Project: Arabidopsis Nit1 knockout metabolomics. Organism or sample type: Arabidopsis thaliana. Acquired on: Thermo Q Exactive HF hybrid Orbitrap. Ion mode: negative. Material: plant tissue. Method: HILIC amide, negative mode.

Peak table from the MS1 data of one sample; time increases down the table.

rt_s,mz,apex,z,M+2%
310,115.523,3.0e5,-,-
310,197.807,2.5e6,-,-
310,195.810,2.1e6,-,-
310,299.985,1.2e6,1,-
310,162.838,1.2e6,-,-
310,199.804,1.1e6,-,-
310,160.841,1.1e6,-,-
310,315.885,9.9e5,1,68
310,351.861,8.5e5,-,-
310,353.858,7.8e5,1,30
310,216.877,4.6e5,-,-
310,134.894,3.7e5,-,-
310,315.012,3.7e5,-,-
310,164.835,3.5e5,-,-
310,320.959,3.2e5,-,-
310,476.881,2.8e5,-,-
310,281.070,2.8e5,-,-
311,99.008,3.5e6,-,-
311,187.860,2.3e6,-,-
311,189.857,1.4e6,-,-
311,421.165,5.6e5,1,-
311,191.854,2.6e5,-,-
311,111.008,1.8e6,-,-
312,239.077,1.8e6,1,-
313,87.008,2.0e6,-,-
313,96.959,1.3e6,-,-
313,85.028,6.7e5,-,-
313,322.093,6.4e5,-,-
313,311.135,4.6e5,1,-
314,301.020,3.2e6,1,2
314,487.125,1.1e6,1,-
314,457.208,4.6e5,1,-
314,209.066,3.0e5,-,-
314,103.002,6.4e5,-,-
315,96.959,3.8e6,-,-
315,297.119,3.4e6,1,3
315,395.192,7.0e5,1,-
315,335.099,5.6e5,-,-
315,189.003,4.2e5,1,-
315,438.983,3.8e5,-,-
315,421.042,2.7e5,-,-
315,440.981,2.5e5,-,-
316,99.008,1.8e6,-,-
317,557.022,2.6e6,1,13
317,299.985,1.5e6,1,10
317,119.266,1.3e6,-,-
317,119.269,6.5e5,-,-
317,241.002,4.2e5,-,-
317,315.012,4.0e5,-,-
317,476.864,2.9e5,-,-
317,446.046,2.7e5,1,-
317,100.932,8.6e5,-,-
317,95.951,3.6e5,-,-
317,320.959,3.1e5,-,-
318,132.867,6.9e5,-,-
318,185.017,2.5e5,-,-
318,214.880,1.6e6,-,-
318,302.088,6.4e5,1,-
318,475.146,3.5e5,1,-
320,554.347,1.2e6,1,-
321,96.959,1.4e6,-,-
321,327.109,7.8e5,1,-
321,241.899,5.7e5,-,-
321,243.899,3.5e5,-,-
321,574.037,3.5e5,-,-
321,123.520,2.8e5,-,-
322,89.023,3.8e5,-,-
322,142.998,3.3e6,-,-
322,481.121,1.6e6,1,7
322,111.008,1.5e6,-,-
322,347.026,7.6e5,-,-
322,447.188,3.1e5,1,-
323,99.008,2.9e6,-,-
323,292.083,5.4e5,1,-
323,89.023,4.0e5,-,-
323,146.965,3.3e5,-,-
323,475.172,2.7e5,1,-
323,132.867,7.4e5,-,-
323,145.013,5.7e5,1,-
323,311.135,2.9e5,1,-
323,97.039,2.6e5,-,-
324,325.114,9.9e5,1,-
324,194.049,4.4e5,-,-
324,133.013,3.9e5,-,-
325,492.104,5.8e5,1,10
325,115.002,3.7e5,-,-
325,248.080,3.0e5,-,-
325,363.074,2.8e5,-,-
326,207.029,2.2e6,1,-
326,441.143,2.8e5,1,-
327,119.034,3.0e5,-,-
327,338.952,3.0e5,-,-
327,189.033,2.5e5,-,-
328,560.021,5.6e5,1,16
328,120.016,4.5e5,-,-
328,120.019,2.5e5,-,-
329,297.119,3.6e6,1,2
329,115.002,1.5e6,-,-
329,438.997,5.9e5,1,-
329,385.154,4.4e5,1,-
329,481.120,4.1e5,-,-
329,84.768,1.7e6,-,-
329,84.769,9.1e5,-,-
329,531.099,4.5e5,1,-
329,437.040,4.0e5,-,-
329,85.019,3.1e5,-,-
330,307.084,1.2e6,1,-
330,179.071,1.1e6,-,-
330,149.023,1.0e6,1,-
330,164.047,8.4e5,-,-
330,89.023,3.6e5,-,-
330,306.088,3.2e5,-,-
330,151.025,1.6e6,1,-
331,514.019,1.4e6,1,20
332,108.515,9.2e5,-,-
332,100.932,7.5e5,-,-
332,319.094,7.5e5,1,-
332,108.518,4.5e5,-,-
332,99.007,1.4e6,-,-
332,438.053,3.6e5,-,-
332,134.894,2.5e5,-,-
332,97.003,3.3e6,-,-
332,338.958,4.6e5,-,-
332,339.180,3.4e5,-,-
332,355.125,2.5e5,-,-
333,111.008,9.7e5,-,-
333,158.033,8.5e5,-,-
333,71.012,7.9e5,-,-
333,140.009,7.1e5,-,-
333,645.257,6.5e5,1,-
333,220.032,6.1e5,-,-
333,315.081,4.3e5,-,-
333,193.013,3.9e5,-,-
333,282.062,3.9e5,-,-
333,457.208,2.8e5,-,-
333,97.003,3.3e6,-,-
333,250.072,2.4e6,1,-
333,147.065,7.1e5,-,-
333,116.927,5.7e5,-,-
333,353.037,5.3e5,-,-
333,287.077,4.5e5,-,-
333,237.040,3.5e5,-,-
333,225.024,3.4e5,-,-
334,405.177,8.3e5,1,-
334,372.115,2.7e5,-,-
335,319.067,2.4e6,1,3
335,175.024,6.0e5,-,-
335,101.023,4.7e5,-,-
335,338.088,3.9e5,-,-
335,103.002,3.5e5,-,-
335,100.003,3.2e5,-,-
336,211.024,4.2e6,1,1
336,129.018,2.4e6,1,-
336,146.965,5.3e5,-,-
336,315.109,4.0e5,1,-
336,378.104,3.2e5,1,-
336,365.124,3.1e5,-,-
336,338.147,2.7e5,-,-
336,162.939,2.7e5,-,-
336,72.992,2.6e5,-,-
337,99.008,1.8e6,1,-
337,356.084,1.6e6,1,-
337,275.152,1.5e6,1,-
337,111.008,9.7e5,1,-
337,339.092,9.5e5,1,-
337,132.867,8.4e5,-,-
337,134.864,5.6e5,-,-
337,435.057,4.0e5,-,-
337,347.026,3.7e5,-,-
337,293.088,2.9e5,1,-
337,329.065,2.7e5,-,-
337,136.862,2.7e5,-,-
338,192.033,7.6e5,-,-
338,326.109,6.0e5,1,-
338,299.090,5.1e5,1,29
338,85.028,4.1e5,-,-
338,534.139,4.1e5,-,-
338,838.242,2.7e5,1,-
338,133.013,2.4e6,-,-
338,99.008,1.6e6,1,-
338,489.152,9.5e5,1,-
338,241.899,4.2e5,-,-
338,189.857,3.9e5,-,-
338,351.166,3.6e5,1,-
339,214.880,6.8e5,-,-
339,187.860,5.7e5,-,-
339,209.066,3.9e5,1,-
339,405.177,3.8e5,-,-
340,464.278,1.0e6,1,2
340,535.145,2.5e5,-,-
340,236.005,2.8e6,1,2
340,544.168,2.8e6,1,6
340,561.158,1.6e6,1,-
340,508.099,1.2e6,1,13
340,498.162,5.0e5,1,-
340,242.015,2.7e5,-,-
341,510.075,4.1e5,1,-
341,101.023,4.7e5,-,-
342,407.110,4.1e5,1,-
342,413.084,3.0e5,1,-
